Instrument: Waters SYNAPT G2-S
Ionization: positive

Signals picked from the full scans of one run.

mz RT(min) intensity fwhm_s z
125.021 1.17 4.7e2 11 -
1128.376 1.17 4.5e2 20 -
269.300 1.17 4.0e2 19 -
221.080 1.17 3.6e2 80 -
149.017 1.20 4.0e2 23 -
762.252 1.23 6.6e2 17 -
322.990 1.23 3.9e2 30 -
357.069 1.23 3.2e2 13 -
1131.362 1.27 6.0e2 19 -
242.981 1.27 3.6e2 34 -
874.305 1.27 2.9e2 19 -
332.357 1.32 4.8e2 19 -
984.304 1.32 4.5e2 21 -
637.492 1.32 3.3e2 11 -
346.348 1.32 3.1e2 47 -
1059.332 1.32 2.7e2 28 1
981.318 1.35 1.5e3 192 -
1128.362 1.35 7.5e2 17 -
402.412 1.35 5.0e2 32 -
200.967 1.35 4.2e2 37 -
1130.384 1.35 3.6e2 26 -
360.964 1.35 2.8e2 22 -
947.323 1.35 2.4e2 26 -
285.332 1.39 4.0e2 37 -
927.221 1.39 3.0e2 35 -
284.292 1.39 2.6e2 37 -
429.245 1.39 2.5e2 60 -
114.886 1.42 3.1e2 97 -
699.238 1.42 3.1e2 18 -
374.941 1.42 2.8e2 43 -
1054.348 1.45 8.6e2 10 -
306.306 1.45 6.1e2 82 -
356.071 1.45 5.0e2 147 -
705.152 1.45 4.8e2 17 -
489.063 1.45 2.6e2 10 -
165.959 1.45 2.4e2 30 -
163.963 1.49 5.0e2 26 -
365.106 1.49 2.7e2 32 -
133.057 1.49 2.4e2 18 -
688.219 1.54 7.0e2 92 -
230.244 1.54 4.0e2 37 -
985.323 1.54 2.6e2 16 -
143.028 1.57 4.1e2 43 -
191.138 1.61 3.2e2 18 -
332.303 1.61 2.4e2 13 -
243.284 1.61 2.4e2 26 -
706.155 1.64 4.8e2 17 -
614.196 1.64 4.7e2 13 -
983.299 1.64 4.4e2 18 -
910.291 1.67 6.5e2 56 -
225.003 1.67 2.4e2 15 -
570.611 1.73 5.5e2 22 -
1130.379 1.73 3.3e2 15 -
358.960 1.73 3.0e2 28 -
333.356 1.73 3.0e2 13 -
836.252 1.73 2.5e2 20 -
112.080 1.73 2.4e2 18 -
516.549 1.76 4.0e2 11 -
143.025 1.76 3.6e2 15 -
128.111 1.76 2.6e2 47 -
327.381 1.76 2.5e2 52 -
875.300 1.79 3.0e2 16 -
217.101 1.79 2.6e2 93 -
613.198 1.82 9.2e2 77 -
257.966 1.82 3.7e2 30 -
316.249 1.82 3.6e2 20 -
763.245 1.82 3.0e2 88 -
270.314 1.82 2.8e2 26 -
780.177 1.82 2.5e2 51 1
1129.375 1.94 5.0e2 17 -
214.949 1.94 3.3e2 15 -
141.044 1.94 3.1e2 30 -
228.265 1.94 2.8e2 23 -
1057.342 1.98 9.0e2 84 -
183.188 1.98 7.3e2 68 -
710.227 1.98 6.4e2 68 -
731.155 1.98 5.1e2 13 -
371.068 1.98 3.0e2 47 -
210.987 1.98 2.9e2 35 -
101.001 1.98 2.8e2 64 -
285.335 1.98 2.4e2 33 -
519.148 2.01 3.4e2 48 1
488.517 2.01 3.2e2 22 -
911.292 2.01 2.8e2 49 -
983.329 2.04 3.0e2 18 -
781.175 2.04 2.5e2 33 -
614.200 2.08 5.7e2 39 -
181.102 2.08 5.4e2 17 -
710.216 2.08 3.5e2 13 -
171.142 2.08 3.4e2 24 -
706.157 2.08 2.4e2 28 -
985.313 2.11 2.9e2 84 -
125.019 2.16 6.2e2 33 -
107.960 2.16 5.3e2 26 -
779.179 2.16 2.5e2 16 1
762.237 2.20 6.7e2 20 1
335.341 2.20 4.0e2 22 -
241.984 2.20 3.2e2 35 -
501.290 2.20 2.7e2 60 -
413.270 2.20 2.6e2 37 -
99.971 2.23 5.3e2 30 -
225.006 2.23 2.9e2 17 -
772.262 2.26 2.7e2 56 -
332.933 2.26 2.6e2 15 -
143.027 2.29 3.3e2 11 -
949.322 2.35 6.6e2 13 -
111.084 2.35 5.7e2 11 -
874.302 2.35 5.4e2 18 1
947.323 2.35 5.3e2 11 1
873.300 2.35 4.1e2 24 -
539.176 2.35 3.9e2 35 -
332.990 2.35 2.8e2 26 -
422.476 2.35 2.7e2 105 -
515.245 2.38 3.1e2 50 -
126.992 2.38 2.8e2 66 -
689.220 2.38 2.4e2 35 -
1129.376 2.41 4.5e2 19 -
181.104 2.41 3.5e2 34 -
169.960 2.41 2.8e2 26 -
705.155 2.45 2.8e2 41 -
283.048 2.45 2.7e2 13 -
144.026 2.45 2.6e2 26 -
166.079 2.48 2.5e2 59 -
698.239 2.51 2.4e2 48 -
177.121 2.60 3.6e2 17 -
215.251 2.60 3.2e2 95 -
505.115 2.60 2.6e2 22 -
338.343 2.60 2.4e2 33 -
171.143 2.63 3.4e2 35 -
504.117 2.63 3.2e2 23 -
141.906 2.63 2.9e2 37 -
488.520 2.63 2.4e2 37 -
711.227 2.66 4.0e2 26 -
431.091 2.66 2.4e2 15 -
874.299 2.70 2.9e2 21 -
327.381 2.73 3.6e2 35 -
1056.355 2.73 3.3e2 22 -
282.049 2.73 3.3e2 15 -
202.175 2.73 3.0e2 106 -
928.219 2.73 2.4e2 37 -
191.137 2.78 3.5e2 31 -
503.123 2.78 2.7e2 39 -
143.026 2.78 2.6e2 24 -
368.426 2.78 2.6e2 26 -
372.315 2.82 3.2e2 27 -
346.346 2.82 3.0e2 39 -
332.307 2.82 2.7e2 39 -
357.068 2.85 3.0e2 17 -
487.515 2.88 1.2e3 149 1
983.313 2.88 1.0e3 22 1
240.985 2.88 3.9e2 39 -
402.416 2.88 3.9e2 15 -
516.253 2.88 3.9e2 31 -
430.094 2.88 3.8e2 22 -
371.065 2.88 2.6e2 43 -
693.200 2.92 5.8e2 54 1
388.396 2.92 4.5e2 24 1
332.406 2.92 3.6e2 30 -
460.486 2.92 3.2e2 56 -
344.282 2.92 2.7e2 41 -
947.320 2.92 2.4e2 26 -
243.283 2.95 2.5e2 15 -
710.228 3.00 7.7e2 50 -
516.555 3.00 3.4e2 15 -
763.240 3.07 2.6e2 35 -
689.220 3.10 2.4e2 28 -
983.299 3.25 2.7e2 13 -
551.640 3.35 4.4e2 9 -
402.410 3.35 4.0e2 28 -
170.123 3.35 3.4e2 45 -
949.316 3.35 2.5e2 17 -
1129.372 3.40 7.1e2 15 -
779.178 3.40 3.1e2 26 -
711.232 3.44 3.6e2 50 -
133.079 3.44 3.2e2 26 -
542.576 3.44 3.0e2 59 -
688.214 3.47 4.0e2 11 -
571.613 3.47 3.0e2 30 -
550.643 3.50 7.5e2 33 -
191.137 3.50 3.1e2 35 -
196.863 3.50 2.7e2 28 -
1132.363 3.53 4.4e2 26 -
1132.371 3.57 2.8e2 31 -
873.299 3.62 5.0e2 35 1
981.317 3.65 1.3e3 46 -
332.356 3.65 5.9e2 33 -
1059.341 3.65 3.3e2 13 -
732.161 3.69 2.8e2 50 -
171.143 3.72 3.0e2 31 -
177.107 3.72 2.6e2 44 -
118.078 3.75 4.3e2 33 -
348.326 3.75 4.2e2 18 -
948.328 3.75 3.4e2 39 -
376.359 3.78 3.4e2 9 -
269.301 3.84 3.6e2 13 -
763.250 3.84 3.1e2 15 -
950.313 3.84 3.1e2 19 -
503.115 3.87 5.0e2 24 -
550.637 3.90 4.8e2 13 -
983.302 3.90 4.4e2 24 -
835.279 3.90 4.2e2 11 -
874.301 3.94 2.8e2 30 -
128.111 3.94 2.7e2 93 -
836.255 3.97 2.8e2 22 -
217.101 3.97 2.6e2 55 -
751.257 4.02 1.3e3 156 -
687.226 4.02 7.8e2 13 -
1132.362 4.02 3.8e2 34 -
402.415 4.05 3.4e2 28 -
948.315 4.05 2.7e2 18 -
1058.339 4.09 5.8e2 24 -
460.485 4.15 3.2e2 46 -
1057.344 4.18 8.4e2 24 -
327.383 4.18 3.6e2 46 -
779.178 4.18 3.1e2 7 -
422.476 4.18 2.9e2 17 -
613.207 4.18 2.7e2 13 -
837.267 4.18 2.7e2 57 -
320.294 4.18 2.5e2 45 -
687.222 4.24 1.2e3 111 -
731.158 4.24 7.1e2 37 -
181.103 4.24 5.6e2 61 -
947.328 4.24 4.4e2 20 -
327.200 4.24 3.0e2 13 -
144.921 4.27 4.0e2 26 -
335.341 4.27 3.8e2 15 -
710.228 4.30 4.8e2 59 -
753.263 4.30 2.4e2 16 -
1130.373 4.34 7.0e2 18 -
845.736 4.34 2.5e2 33 1
537.172 4.37 2.9e2 31 -
240.229 4.37 2.7e2 37 -
348.325 4.40 5.2e2 32 -
285.332 4.46 4.1e2 31 -
1058.351 4.46 2.9e2 13 -
817.688 4.46 2.7e2 30 -
732.167 4.46 2.5e2 37 -
551.641 4.49 4.7e2 65 -
1128.350 4.49 4.4e2 30 -
335.346 4.52 3.3e2 13 -
1054.343 4.55 1.1e3 16 -
100.105 4.55 4.6e2 31 -
346.310 4.55 3.8e2 19 -
908.292 4.59 1.9e3 133 -
365.160 4.59 2.6e2 35 -
1132.345 4.59 2.5e2 20 -
947.324 4.64 8.8e2 9 -
948.322 4.64 8.6e2 13 1
687.213 4.64 6.6e2 15 -
874.302 4.64 6.2e2 15 -
836.261 4.64 5.4e2 18 -
537.178 4.64 4.7e2 32 -
538.174 4.64 4.7e2 28 -
873.290 4.64 4.7e2 24 -
873.304 4.64 3.7e2 41 -
843.715 4.67 3.0e2 26 -
763.237 4.67 2.8e2 29 -
546.412 4.67 2.6e2 27 -
845.728 4.71 3.1e2 102 -
346.313 4.71 2.7e2 21 -
179.030 4.74 2.5e2 33 -
282.048 4.77 2.9e2 24 -
261.128 4.77 2.6e2 102 -
355.071 4.80 9.9e2 117 -
327.382 4.80 2.9e2 26 -
171.142 4.80 2.7e2 28 -
831.720 4.80 2.5e2 20 -
124.080 4.86 4.0e2 74 -
837.260 4.86 2.9e2 26 -
1128.384 4.86 2.8e2 13 -
272.256 4.86 2.5e2 35 -
402.412 4.89 2.7e2 26 -
346.347 4.89 2.6e2 9 -
83.078 4.89 2.5e2 63 -
732.157 4.89 2.4e2 11 -
285.335 4.92 3.6e2 15 -
910.301 4.95 4.2e2 17 -
688.226 4.95 4.2e2 18 -
1132.382 4.95 2.8e2 29 -
570.608 4.95 2.8e2 54 -
985.317 4.95 2.6e2 23 -
897.768 4.95 2.4e2 48 -
731.154 4.99 5.2e2 31 -
388.398 4.99 5.0e2 19 -
516.555 4.99 3.4e2 28 -
753.263 4.99 3.1e2 42 -
269.301 4.99 2.5e2 24 -
983.315 5.02 1.2e3 60 -
1129.371 5.02 7.6e2 20 -
817.687 5.02 2.9e2 9 -
240.229 5.07 4.5e2 11 -
831.710 5.07 2.7e2 22 -
327.201 5.11 3.0e2 48 -
873.301 5.14 3.3e2 29 -
183.107 5.14 3.0e2 76 -
761.245 5.17 1.6e3 240 1
779.180 5.17 2.7e2 37 -
909.292 5.20 1.1e3 91 -
242.280 5.20 7.6e2 163 -
1131.364 5.20 6.9e2 124 -
89.052 5.20 2.4e2 33 -
985.313 5.24 3.4e2 18 -
911.287 5.24 3.2e2 37 -
538.170 5.24 2.8e2 15 -
156.035 5.24 2.7e2 30 -
539.248 5.24 2.6e2 65 -
570.612 5.29 3.7e2 22 -
409.284 5.32 2.5e2 65 -
693.196 5.32 2.4e2 28 -
732.165 5.32 2.4e2 28 -
1056.340 5.36 1.3e3 132 -
751.257 5.39 1.2e3 206 -
711.232 5.39 2.9e2 37 -
908.292 5.42 1.9e3 248 -
731.164 5.42 5.0e2 16 -
217.098 5.42 3.8e2 20 -
112.888 5.42 2.4e2 133 -
230.244 5.48 7.9e2 108 -
429.094 5.48 7.4e2 26 -
516.252 5.48 2.6e2 39 -
837.274 5.48 2.4e2 37 -
356.072 5.51 4.1e2 152 -
409.289 5.51 2.6e2 28 -
1132.362 5.57 4.9e2 15 1
202.177 5.57 3.8e2 13 -
327.199 5.57 3.2e2 8 -
215.251 5.57 2.5e2 13 -
688.219 5.61 4.3e2 23 -
335.341 5.61 3.6e2 58 -
949.313 5.61 2.8e2 57 -
195.116 5.64 3.7e2 29 -
149.016 5.64 2.5e2 23 -
381.254 5.69 6.9e2 145 -
831.713 5.73 2.6e2 28 -
402.415 5.76 3.1e2 44 -
207.027 5.76 2.4e2 15 -
984.323 5.79 5.7e2 20 -
346.311 5.79 4.2e2 22 -
538.174 5.79 2.9e2 45 -
83.078 5.79 2.6e2 15 -
984.314 5.82 6.4e2 46 -
550.642 5.82 6.1e2 17 -
921.760 5.82 3.4e2 16 -
283.173 5.86 3.1e2 83 -
321.131 5.86 2.6e2 56 -
1128.365 5.91 1.0e3 47 1
1131.357 5.91 6.6e2 37 -
332.356 5.91 4.5e2 17 -
897.759 5.91 3.0e2 35 -
980.317 5.94 1.7e3 130 -
221.079 5.94 2.4e2 35 -
179.029 5.97 3.0e2 76 -
170.123 6.01 2.4e2 54 -
947.326 6.04 4.3e2 20 -
731.166 6.04 3.8e2 15 -
687.231 6.04 3.6e2 17 -
815.683 6.04 3.4e2 28 -
538.179 6.04 3.1e2 19 -
1059.331 6.04 2.6e2 35 -
476.313 6.04 2.5e2 135 -
364.323 6.04 2.4e2 35 -
1057.344 6.07 8.4e2 11 -
306.308 6.07 3.7e2 18 -
763.241 6.07 3.7e2 35 -
911.292 6.07 3.2e2 113 -
503.122 6.07 3.1e2 17 -
836.275 6.13 5.6e2 31 -
355.071 6.16 1.1e3 45 -
983.316 6.16 1.0e3 90 -
202.175 6.16 4.0e2 24 -
1059.344 6.16 2.5e2 41 -
948.319 6.19 4.0e2 16 -
285.332 6.19 3.3e2 47 -
831.706 6.19 2.6e2 11 -
612.201 6.22 6.9e2 13 -
130.152 6.22 3.2e2 9 -
817.694 6.22 3.1e2 39 -
183.188 6.26 1.8e3 200 -
100.104 6.26 4.7e2 17 -
160.895 6.31 5.4e2 81 -
346.309 6.31 3.0e2 16 -
1132.353 6.31 2.9e2 35 -
129.095 6.31 2.6e2 24 -
382.258 6.31 2.6e2 24 -
710.228 6.34 4.8e2 37 -
327.201 6.34 2.9e2 44 -
910.291 6.38 6.0e2 66 -
688.214 6.38 3.6e2 43 -
182.185 6.41 1.0e4 290 -
429.242 6.41 2.9e2 22 -
1055.346 6.44 9.2e2 18 1
176.869 6.44 8.3e2 93 -
949.328 6.44 2.8e2 24 -
430.095 6.47 3.1e2 46 -
570.608 6.47 2.8e2 18 -
1132.367 6.53 3.6e2 41 -
836.265 6.56 6.9e2 63 -
984.319 6.56 4.3e2 45 -
346.313 6.59 5.1e2 13 -
217.099 6.63 4.9e2 13 -
